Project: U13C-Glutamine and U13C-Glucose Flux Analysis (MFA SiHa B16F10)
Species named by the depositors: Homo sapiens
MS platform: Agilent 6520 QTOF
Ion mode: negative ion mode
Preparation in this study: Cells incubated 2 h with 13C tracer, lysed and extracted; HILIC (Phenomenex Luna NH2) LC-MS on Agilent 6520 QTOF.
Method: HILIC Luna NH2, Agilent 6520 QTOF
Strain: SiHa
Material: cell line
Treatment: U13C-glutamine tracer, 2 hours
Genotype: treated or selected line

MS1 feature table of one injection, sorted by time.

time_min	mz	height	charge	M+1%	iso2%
17.26	160.892	1.0e3	-	-	-
17.28	192.070	1.2e3	-	-	-
17.31	308.837	1.8e3	-	-	-
17.33	475.307	1.1e3	-	-	-
17.33	283.265	1.0e3	-	-	-
17.34	214.915	2.1e3	-	-	-
17.34	196.990	1.3e3	-	-	-
17.36	310.836	1.2e3	-	-	-
17.38	270.931	2.9e3	-	-	-
17.38	196.994	1.2e3	-	-	-
17.39	230.906	1.1e3	-	-	-
17.41	253.019	1.9e3	-	-	-
17.41	271.098	1.6e3	-	-	-
17.43	271.884	1.3e3	-	-	-
17.43	967.007	1.2e3	-	-	-
17.46	260.915	1.0e3	-	-	-
17.48	312.895	1.5e3	-	-	-
17.48	289.064	1.1e3	-	-	-
17.48	140.939	9.8e2	-	-	-
17.49	288.911	1.2e3	-	-	-
17.51	272.094	1.3e3	-	-	-
17.51	146.032	1.1e3	-	-	-
17.51	117.931	1.0e3	-	-	-
17.53	330.892	2.0e3	1	23	-
17.53	252.866	1.0e3	-	-	-
17.56	196.994	1.5e3	-	-	-
17.56	289.062	1.4e3	-	-	-
17.56	254.893	1.4e3	-	-	-
17.56	473.288	1.0e3	-	-	-
17.56	211.077	9.9e2	-	-	-
17.56	325.024	9.7e2	-	-	-
17.56	475.297	9.6e2	-	-	-
17.63	254.958	1.4e3	-	-	-
17.68	308.839	2.3e3	-	-	-
17.68	416.267	1.3e3	-	-	-
17.68	311.093	1.3e3	-	-	-
17.68	364.888	1.2e3	-	-	-
17.69	330.846	1.6e3	-	-	-
17.69	146.032	1.1e3	-	-	-
17.71	288.908	1.7e3	-	-	-
17.71	157.123	1.3e3	-	-	-
17.71	312.982	1.2e3	-	-	-
17.71	368.806	1.1e3	-	-	-
17.73	214.912	2.8e3	-	-	-
17.73	249.015	1.5e3	-	-	-
17.73	254.887	1.4e3	-	-	-
17.73	259.921	1.3e3	-	-	-
17.73	460.044	1.3e3	-	-	-
17.73	395.869	1.1e3	-	-	-
17.74	304.169	9.9e2	-	-	-
17.76	430.830	1.5e3	-	-	-
17.78	176.046	2.6e3	-	-	-
17.78	150.943	1.9e3	-	-	-
17.78	156.987	1.9e3	-	-	-
17.78	285.100	1.2e3	-	-	-
17.78	252.866	9.8e2	-	-	-
17.78	353.861	9.7e2	-	-	-
17.79	275.016	1.6e3	-	-	-
17.79	271.882	1.6e3	-	-	-
17.79	288.911	1.5e3	-	-	-
17.83	230.906	9.7e2	-	-	-
17.84	447.274	1.5e3	-	-	-
17.84	414.869	1.4e3	-	-	-
17.86	390.252	9.9e2	-	-	-
17.88	638.963	1.5e3	-	-	-
17.88	198.953	9.9e2	-	-	-
17.89	616.981	2.4e3	-	-	-
17.89	300.006	1.8e3	-	-	-
17.89	208.069	1.2e3	-	-	-
17.91	654.937	1.6e3	-	-	-
17.94	299.007	3.3e3	-	-	-
17.94	580.030	2.2e3	-	-	-
17.94	293.995	2.1e3	-	-	-
17.94	307.988	1.7e3	-	-	-
17.94	271.878	1.2e3	-	-	-
17.94	87.010	1.1e3	-	-	-
17.94	411.078	1.0e3	-	-	-
17.96	174.059	2.1e3	-	-	-
17.96	298.007	1.8e3	-	-	-
17.96	147.030	1.7e3	-	-	-
17.96	134.934	1.3e3	-	-	-
17.96	461.285	1.1e3	-	-	-
17.98	742.067	1.8e3	1	30	-
17.98	228.975	1.5e3	-	-	-
17.98	475.303	1.2e3	-	-	-
17.98	430.824	1.0e3	-	-	-
17.99	113.017	2.7e3	-	-	-
17.99	230.860	2.4e3	-	-	-
17.99	372.970	2.0e3	-	-	-
17.99	112.012	1.5e3	-	-	-
17.99	250.872	1.1e3	-	-	-
18.01	270.931	3.2e3	1	18	-
18.01	416.269	1.6e3	-	-	-
18.01	132.029	1.4e3	-	-	-
18.03	204.913	1.2e3	-	-	-
18.03	252.866	1.0e3	-	-	-
18.03	473.285	9.8e2	-	-	-
18.04	177.025	2.0e3	-	-	-
18.04	150.942	1.8e3	-	-	-
18.04	85.030	1.3e3	-	-	-
18.06	285.098	1.5e3	-	-	-
18.06	377.019	1.2e3	-	-	-
18.08	348.849	1.6e3	-	-	-
18.08	298.004	1.6e3	-	-	-
18.08	254.895	1.5e3	-	-	-
18.09	430.824	1.1e3	-	-	-
18.11	133.032	1.7e3	-	-	-
18.11	190.900	1.4e3	-	-	-
18.11	211.074	1.0e3	-	-	-
18.13	330.846	1.7e3	1	25	-
18.14	271.098	1.5e3	-	-	-
18.16	271.094	1.2e3	-	-	-
18.16	184.986	1.2e3	-	-	-
18.18	880.021	3.4e3	1	28	-
18.18	1030.011	2.1e3	-	-	-
18.18	956.972	1.9e3	-	-	-
18.18	997.015	1.1e3	-	-	-
18.18	318.885	1.0e3	-	-	-
18.18	1033.986	1.0e3	-	-	-
18.19	249.015	1.8e3	-	-	-
18.21	192.948	1.8e3	-	-	-
18.21	177.032	1.8e3	-	-	-
18.21	398.860	1.4e3	-	-	-
18.23	414.868	1.5e3	-	-	-
18.24	236.863	2.3e3	-	-	-
18.24	233.039	1.2e3	-	-	-
18.26	156.985	1.8e3	-	-	-
18.28	273.882	1.3e3	-	-	-
18.29	193.903	1.1e3	-	-	-
18.29	434.288	9.7e2	-	-	-
18.31	254.889	1.4e3	-	-	-
18.31	447.276	1.4e3	-	-	-
18.34	176.925	1.8e3	-	-	-
18.36	271.880	1.6e3	-	-	-
18.36	459.308	1.3e3	-	-	-
18.38	192.950	2.2e3	-	-	-
18.38	254.896	1.6e3	-	-	-
18.38	177.036	1.4e3	-	-	-
18.38	211.077	1.2e3	-	-	-
18.39	134.934	1.2e3	-	-	-
18.39	372.864	1.2e3	-	-	-
18.39	490.799	1.0e3	-	-	-
18.41	157.122	1.3e3	-	-	-
18.41	230.908	1.2e3	-	-	-
18.43	402.013	2.4e3	-	-	-
18.43	372.861	1.4e3	-	-	-
18.44	402.010	2.7e3	-	-	-
18.44	236.864	2.4e3	-	-	-
18.44	146.030	1.1e3	-	-	-
18.48	311.091	1.2e3	-	-	-
18.49	192.069	1.4e3	-	-	-
18.49	193.048	1.2e3	-	-	-
18.51	220.888	2.6e3	-	-	-
18.51	271.884	1.8e3	-	-	-
18.51	249.020	1.7e3	-	-	-
18.51	247.046	1.1e3	-	-	-
18.53	211.914	1.9e3	-	-	-
18.53	285.047	1.7e3	-	-	-
18.53	368.804	1.5e3	-	-	-
18.53	208.069	1.2e3	-	-	-
18.54	192.953	2.2e3	-	-	-
18.56	230.860	2.5e3	-	-	-
18.56	473.289	1.1e3	-	-	-
18.58	176.897	2.2e3	-	-	-
18.59	308.076	2.4e3	-	-	-
18.59	330.847	1.9e3	-	-	-
18.59	348.849	1.8e3	-	-	-
18.59	272.092	1.4e3	-	-	-
18.59	211.076	1.0e3	-	-	-
18.61	312.897	2.1e3	-	-	-
18.61	272.089	1.8e3	1	26	-
18.61	461.290	1.2e3	-	-	-
18.61	289.063	1.0e3	-	-	-
18.63	440.948	2.5e3	-	-	-
18.63	150.945	2.0e3	-	-	-
18.63	249.017	1.7e3	-	-	-
18.63	254.960	1.5e3	-	-	-
18.63	233.046	1.5e3	-	-	-
18.63	235.182	1.0e3	-	-	-
18.64	248.972	2.5e3	-	-	-
18.64	312.986	1.5e3	-	-	-
18.64	275.106	1.2e3	-	-	-
18.64	254.957	1.2e3	-	-	-
18.64	193.047	1.1e3	-	-	-
18.64	264.008	1.1e3	-	-	-
18.64	261.127	9.8e2	-	-	-
18.66	196.995	1.9e3	-	-	-
18.66	490.798	1.3e3	-	-	-
18.68	271.098	1.4e3	-	-	-
18.69	252.870	1.3e3	-	-	-
18.71	195.909	2.4e3	-	-	-
18.73	94.982	2.5e3	-	-	-
18.73	448.005	2.1e3	-	-	-
18.73	353.858	1.4e3	-	-	-
18.74	138.938	3.1e3	-	-	-
18.74	272.089	1.6e3	-	-	-
18.74	174.057	1.4e3	-	-	-
18.76	459.311	1.1e3	-	-	-
18.78	448.003	2.4e3	-	-	-
18.79	503.999	3.5e3	1	20	-
